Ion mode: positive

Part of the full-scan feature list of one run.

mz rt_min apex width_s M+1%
140.997 13.36 6.1e1 32 -
498.393 13.36 3.8e1 3 -
394.338 13.37 3.6e1 10 -
335.273 13.37 3.1e1 5 -
396.333 13.38 4.5e1 9 -
438.381 13.38 3.5e1 4 -
512.399 13.38 3.5e1 5 -
223.990 13.39 6.0e1 11 -
424.363 13.39 5.9e1 9 -
658.498 13.39 3.8e1 6 -
614.460 13.39 3.4e1 12 -
410.343 13.40 6.4e1 6 -
422.373 13.42 3.9e1 13 -
572.433 13.42 3.4e1 3 -
440.356 13.44 5.2e1 5 -
380.316 13.44 3.9e1 8 -
746.535 13.45 3.6e1 3 -
408.360 13.45 3.2e1 6 -
182.964 13.46 8.0e1 13 -
380.321 13.49 3.2e1 7 -
141.959 13.50 4.5e1 4 -
571.450 13.50 3.5e1 12 -
335.274 13.50 3.5e1 6 -
130.012 13.52 3.1e1 12 -
165.988 13.53 3.5e1 9 -
141.986 13.54 4.7e1 8 -
834.592 13.56 4.1e1 6 -
702.524 13.56 5.7e1 13 -
746.547 13.56 4.8e1 7 -
394.342 13.56 3.4e1 9 -
408.357 13.57 3.6e1 7 -
454.363 13.58 3.8e1 7 -
158.966 13.59 5.4e1 9 -
438.381 13.59 4.6e1 7 -
572.444 13.59 4.6e1 7 -
243.884 13.59 3.6e1 5 -
182.966 13.60 1.0e2 22 -
570.451 13.60 5.6e1 6 -
468.379 13.61 3.7e1 7 -
153.959 13.61 3.5e1 6 -
586.443 13.61 3.0e1 7 -
702.514 13.62 5.9e1 4 -
366.318 13.62 3.9e1 23 -
452.396 13.62 3.4e1 3 -
102.509 13.64 3.2e1 79 -
440.360 13.65 6.8e1 6 -
140.998 13.65 6.1e1 15 -
834.584 13.65 4.2e1 8 79
542.419 13.66 3.8e1 8 -
468.365 13.66 3.4e1 6 -
115.968 13.67 3.1e1 6 -
703.520 13.67 3.0e1 14 -
223.990 13.67 6.9e1 5 -
366.325 13.67 3.2e1 5 -
396.344 13.69 4.8e1 8 -
572.418 13.71 3.7e1 3 -
436.384 13.72 4.6e1 11 -
526.417 13.72 6.1e1 4 -
165.989 13.72 4.0e1 13 -
484.385 13.73 6.3e1 4 -
434.369 13.73 4.2e1 7 -
113.966 13.73 3.3e1 22 -
380.323 13.74 3.7e1 7 -
422.369 13.75 4.9e1 13 -
436.388 13.75 4.7e1 5 -
512.399 13.75 4.4e1 4 -
498.403 13.75 3.4e1 8 -
427.379 13.76 3.6e1 10 -
462.406 13.76 3.5e1 6 -
448.390 13.77 4.2e1 10 -
556.437 13.78 4.6e1 12 -
412.381 13.78 4.1e1 3 -
760.547 13.78 4.1e1 10 -
154.968 13.78 4.0e1 6 -
186.980 13.78 8.6e1 12 -
572.436 13.79 4.9e1 6 -
834.595 13.80 5.6e1 29 -
452.401 13.80 4.5e1 5 -
512.410 13.81 6.1e1 5 -
498.392 13.81 3.8e1 4 -
440.349 13.82 6.3e1 4 -
408.353 13.82 4.4e1 16 -
141.961 13.83 4.9e1 12 -
747.548 13.83 4.8e1 11 -
243.882 13.83 3.7e1 15 -
466.426 13.83 3.4e1 8 -
520.472 13.83 3.2e1 10 -
790.567 13.84 9.4e1 36 -
571.456 13.84 4.5e1 5 -
536.501 13.84 3.0e1 5 -
512.402 13.85 4.8e1 13 -
527.424 13.85 3.4e1 6 -
760.560 13.85 3.1e1 8 61
427.379 13.86 3.7e1 4 -
284.910 13.86 3.4e1 18 -
540.430 13.86 3.1e1 5 -
184.986 13.87 1.4e2 64 -
746.544 13.87 1.1e2 43 40
482.402 13.87 7.9e1 6 -
394.337 13.87 4.3e1 7 -
791.577 13.87 3.8e1 6 -
366.321 13.87 3.8e1 7 -
702.519 13.89 1.1e2 26 -
440.359 13.89 6.9e1 6 -
584.460 13.89 4.1e1 11 -
149.026 13.89 3.3e1 28 -
659.500 13.90 5.2e1 12 -
465.384 13.90 3.4e1 4 -
434.375 13.90 3.1e1 6 -
335.278 13.90 3.1e1 3 -
426.403 13.91 4.3e1 8 -
760.561 13.91 3.5e1 4 -
600.485 13.92 3.6e1 4 -
527.417 13.92 3.3e1 5 -
379.301 13.92 3.3e1 11 -
534.485 13.92 3.1e1 12 -
424.368 13.93 8.1e1 7 -
427.373 13.93 4.3e1 3 -
552.532 13.93 3.8e1 9 -
522.498 13.93 3.5e1 3 -
478.427 13.93 3.3e1 5 -
421.341 13.93 3.0e1 8 -
396.343 13.94 5.1e1 10 -
454.365 13.94 6.2e1 8 -
313.908 13.94 3.1e1 6 -
464.415 13.95 4.9e1 12 -
615.467 13.96 6.6e1 2 -
158.964 13.96 4.2e1 14 -
243.887 13.96 3.8e1 5 -
584.455 13.96 3.7e1 4 -
439.399 13.96 3.6e1 4 -
149.956 13.96 3.6e1 10 -
424.376 13.97 8.2e1 20 -
165.988 13.97 4.0e1 18 -
791.567 13.97 3.8e1 11 -
658.494 13.98 1.3e2 41 -
410.355 13.98 7.5e1 36 -
487.364 13.98 3.6e1 7 -
186.978 13.99 8.4e1 11 -
703.525 13.99 5.5e1 24 -
443.337 13.99 3.3e1 7 -
506.455 13.99 3.3e1 7 -
100.013 13.99 3.1e1 6 -
465.389 14.00 4.3e1 5 -
243.883 14.00 4.1e1 5 -
335.271 14.00 3.7e1 7 -
760.552 14.00 3.0e1 4 -
482.394 14.00 8.6e1 5 -
572.436 14.00 5.3e1 10 -
422.371 14.00 4.9e1 5 -
747.547 14.00 4.6e1 15 -
716.523 14.00 3.9e1 4 -
485.379 14.00 3.4e1 16 -
468.369 14.01 3.5e1 5 -
445.314 14.01 3.1e1 11 -
140.996 14.02 7.3e1 21 -
528.412 14.02 7.0e1 3 45
154.976 14.02 5.2e1 9 -
542.416 14.02 4.5e1 19 -
443.328 14.02 3.6e1 4 -
492.438 14.02 3.4e1 4 -
590.547 14.02 3.0e1 12 -
484.380 14.03 8.3e1 20 -
453.404 14.03 3.6e1 8 -
102.131 14.03 3.6e1 4 -
576.528 14.03 3.1e1 3 -
412.387 14.04 4.4e1 17 -
141.961 14.05 3.6e1 6 -
520.468 14.05 3.3e1 10 -
411.360 14.06 3.6e1 9 -
566.555 14.06 3.5e1 15 -
760.539 14.06 3.1e1 4 -
241.883 14.06 3.1e1 8 -
450.402 14.07 7.1e1 19 -
462.400 14.07 5.8e1 22 -
113.017 14.07 5.8e1 84 -
380.324 14.07 4.0e1 6 -
597.468 14.07 3.4e1 4 -
576.537 14.07 3.2e1 4 -
512.413 14.08 4.5e1 9 -
243.887 14.08 4.5e1 8 -
396.335 14.09 5.3e1 13 -
115.966 14.09 4.6e1 110 -
440.409 14.10 5.8e1 5 -
578.554 14.10 4.1e1 4 -
529.423 14.10 3.4e1 5 -
518.453 14.10 3.0e1 5 -
454.383 14.10 7.2e1 4 -
366.320 14.10 4.3e1 8 -
490.434 14.10 3.8e1 4 -
468.379 14.11 5.7e1 4 -
580.567 14.11 3.4e1 6 -
614.471 14.12 1.4e2 39 -
487.360 14.12 4.8e1 18 -
145.956 14.12 3.4e1 13 -
488.415 14.12 3.1e1 4 -
528.404 14.13 8.1e1 21 34
659.501 14.13 5.8e1 12 -
542.418 14.13 4.5e1 4 -
564.536 14.13 4.5e1 13 -
145.959 14.13 3.3e1 5 -
428.410 14.13 3.0e1 6 -
426.402 14.14 6.1e1 12 -
584.458 14.14 5.1e1 7 -
149.955 14.14 4.5e1 16 -
512.398 14.15 5.1e1 4 -
460.381 14.15 3.9e1 14 -
573.460 14.15 3.3e1 4 -
408.355 14.16 7.5e1 6 -
572.444 14.16 6.6e1 6 -
440.349 14.16 6.1e1 4 -
396.339 14.16 5.8e1 7 -
477.416 14.16 4.2e1 9 -
149.026 14.16 3.5e1 8 -
412.384 14.16 4.9e1 8 -
141.984 14.17 7.7e1 13 -
678.237 14.18 5.3e1 8 -
356.385 14.18 5.1e1 4 -
492.437 14.18 4.6e1 4 -
578.545 14.18 3.8e1 5 -
142.993 14.18 3.5e1 24 -
590.556 14.18 3.3e1 4 -
791.571 14.18 3.2e1 4 -
100.013 14.18 3.1e1 7 -
496.416 14.19 6.7e1 6 -
572.428 14.19 5.0e1 3 -
488.408 14.19 4.6e1 3 -
380.329 14.19 3.4e1 7 -
661.210 14.20 1.1e2 13 -
550.516 14.20 5.1e1 18 -
532.466 14.20 3.3e1 12 -
223.990 14.21 7.8e1 19 -
556.431 14.21 4.4e1 4 -
546.482 14.21 3.8e1 4 -
526.416 14.21 1.2e2 5 -
356.389 14.21 5.8e1 5 -
548.504 14.21 4.5e1 14 -
747.543 14.21 4.1e1 14 -
154.974 14.21 4.0e1 8 -
149.953 14.21 3.7e1 6 -
594.580 14.22 3.2e1 10 -
450.400 14.23 9.7e1 8 -
410.354 14.23 8.2e1 19 -
486.398 14.23 3.1e1 5 -
602.551 14.23 3.0e1 4 -
438.390 14.24 1.4e2 22 -
490.432 14.24 5.7e1 5 -
538.511 14.24 4.6e1 4 -
141.960 14.24 4.2e1 24 -
597.459 14.24 3.4e1 7 -
223.987 14.25 8.3e1 11 23
158.965 14.25 3.9e1 7 -
576.528 14.25 3.8e1 3 -
489.413 14.25 3.5e1 5 -
414.397 14.25 3.2e1 9 -
552.533 14.26 5.0e1 11 -
483.411 14.26 4.7e1 7 -
716.527 14.26 3.6e1 9 48
558.485 14.26 3.1e1 3 -
580.553 14.26 3.1e1 4 -
572.448 14.27 7.5e1 10 -
426.406 14.27 5.8e1 5 -
659.498 14.27 5.6e1 11 -
574.513 14.27 3.5e1 4 -
154.968 14.27 3.1e1 6 -
616.456 14.27 4.4e1 11 -
408.357 14.28 6.1e1 5 -
480.451 14.28 5.9e1 7 -
467.424 14.28 4.6e1 6 -
482.396 14.30 1.2e2 9 -
424.379 14.30 8.5e1 15 -
571.456 14.30 6.7e1 13 -
520.474 14.30 5.3e1 14 -
628.502 14.30 4.8e1 4 -
443.326 14.30 4.4e1 10 -
532.464 14.30 4.4e1 5 -
620.603 14.30 3.3e1 4 -
526.423 14.31 1.3e2 46 44
468.436 14.31 6.4e1 6 -
141.987 14.31 6.3e1 3 -
451.397 14.31 5.4e1 14 -
550.519 14.31 5.4e1 4 52
590.546 14.31 4.2e1 3 -
443.334 14.31 4.0e1 9 -
616.559 14.31 3.1e1 9 -
540.435 14.32 5.5e1 15 -
412.389 14.32 4.2e1 3 -
477.424 14.32 4.0e1 4 -
144.984 14.32 3.9e1 39 -
606.571 14.32 3.8e1 5 -
497.440 14.32 3.3e1 4 -
476.417 14.32 7.3e1 15 -
426.399 14.32 6.9e1 11 -
584.459 14.32 5.2e1 5 43
463.402 14.32 4.2e1 9 -
790.569 14.32 3.8e1 7 -
505.443 14.32 3.3e1 10 -
702.525 14.33 8.7e1 5 -
468.364 14.33 4.1e1 5 -
560.492 14.33 3.7e1 4 -
672.518 14.33 3.1e1 5 -
481.445 14.33 3.1e1 16 -
488.407 14.34 5.6e1 10 -
412.383 14.34 5.0e1 6 -
524.505 14.34 4.9e1 14 -
518.458 14.34 4.2e1 7 -
380.320 14.34 4.1e1 5 -
608.592 14.34 3.5e1 7 -
554.546 14.34 3.3e1 9 -
602.542 14.34 3.1e1 7 -
590.556 14.35 3.9e1 3 -
377.324 14.35 3.6e1 4 -
602.558 14.35 3.1e1 9 -
510.487 14.36 4.7e1 8 -
546.487 14.36 3.9e1 5 -
570.449 14.37 1.3e2 10 42
606.581 14.37 4.4e1 12 -
460.390 14.37 4.4e1 8 -
427.391 14.37 4.3e1 4 -
366.317 14.37 3.5e1 4 -
486.399 14.37 3.5e1 5 -
484.384 14.38 8.7e1 11 -
450.403 14.38 8.3e1 9 -
498.396 14.38 5.8e1 13 -
439.391 14.38 5.7e1 13 -
115.967 14.38 4.1e1 24 -
523.486 14.38 3.6e1 6 -
716.524 14.38 3.1e1 4 -
598.482 14.38 3.0e1 4 -
462.404 14.38 6.8e1 5 -
141.985 14.38 6.7e1 11 -
428.417 14.38 4.6e1 6 -
584.484 14.38 4.3e1 4 -
482.411 14.39 1.3e2 5 -
451.405 14.39 4.4e1 3 -
411.365 14.39 3.4e1 19 -
465.402 14.40 7.6e1 10 -
564.529 14.40 5.6e1 13 -
582.581 14.40 4.3e1 9 -
356.385 14.40 3.2e1 4 -
401.288 14.40 3.1e1 5 -
658.491 14.41 8.7e1 5 -
436.385 14.41 6.9e1 42 -
590.544 14.41 5.6e1 7 -
491.434 14.41 3.9e1 13 -
481.453 14.41 3.6e1 4 -
492.444 14.42 7.6e1 11 -
243.887 14.42 5.7e1 10 -
604.564 14.42 4.4e1 4 -
496.397 14.42 3.9e1 4 -
149.956 14.42 3.4e1 5 -
411.355 14.42 3.2e1 4 -
597.463 14.42 3.1e1 4 -
581.559 14.42 3.0e1 4 -
438.387 14.43 1.3e2 5 -
562.518 14.43 6.0e1 12 -
620.590 14.43 5.0e1 7 -
377.315 14.43 3.3e1 5 -
408.360 14.44 7.2e1 9 -
396.340 14.44 5.7e1 8 36
487.365 14.44 4.3e1 4 -
529.405 14.44 3.9e1 4 -
421.351 14.44 3.5e1 7 -
149.023 14.44 3.3e1 5 -
632.592 14.44 3.1e1 7 -
466.433 14.45 1.3e2 5 46
510.487 14.45 6.6e1 7 -
512.408 14.45 5.4e1 5 -
554.539 14.45 3.6e1 4 -
549.503 14.45 3.0e1 16 -
614.484 14.46 1.1e2 4 -
502.428 14.46 5.7e1 13 -
468.372 14.46 5.0e1 7 -
380.326 14.46 4.5e1 6 -
790.572 14.46 3.0e1 2 -
482.400 14.47 8.1e1 4 -
424.373 14.48 9.0e1 13 -
556.443 14.48 5.9e1 8 -
574.513 14.48 5.4e1 12 -
284.905 14.48 4.8e1 3 -
496.480 14.48 3.9e1 6 -
484.479 14.48 3.8e1 5 -
485.374 14.48 3.3e1 9 -
356.381 14.48 3.3e1 6 -
519.468 14.48 3.1e1 3 -
472.378 14.48 3.1e1 6 -
534.486 14.49 6.7e1 15 -
542.428 14.49 6.1e1 11 -
454.355 14.49 5.6e1 5 -
615.476 14.49 5.4e1 4 -
451.401 14.49 4.4e1 4 -
142.991 14.49 3.7e1 6 -
608.595 14.49 3.4e1 5 -
616.449 14.49 3.2e1 5 -
520.477 14.49 6.6e1 7 -
474.398 14.49 5.8e1 6 -
427.395 14.49 3.7e1 7 -
434.362 14.49 3.7e1 6 -
241.883 14.49 3.6e1 15 -
156.992 14.49 3.4e1 21 -
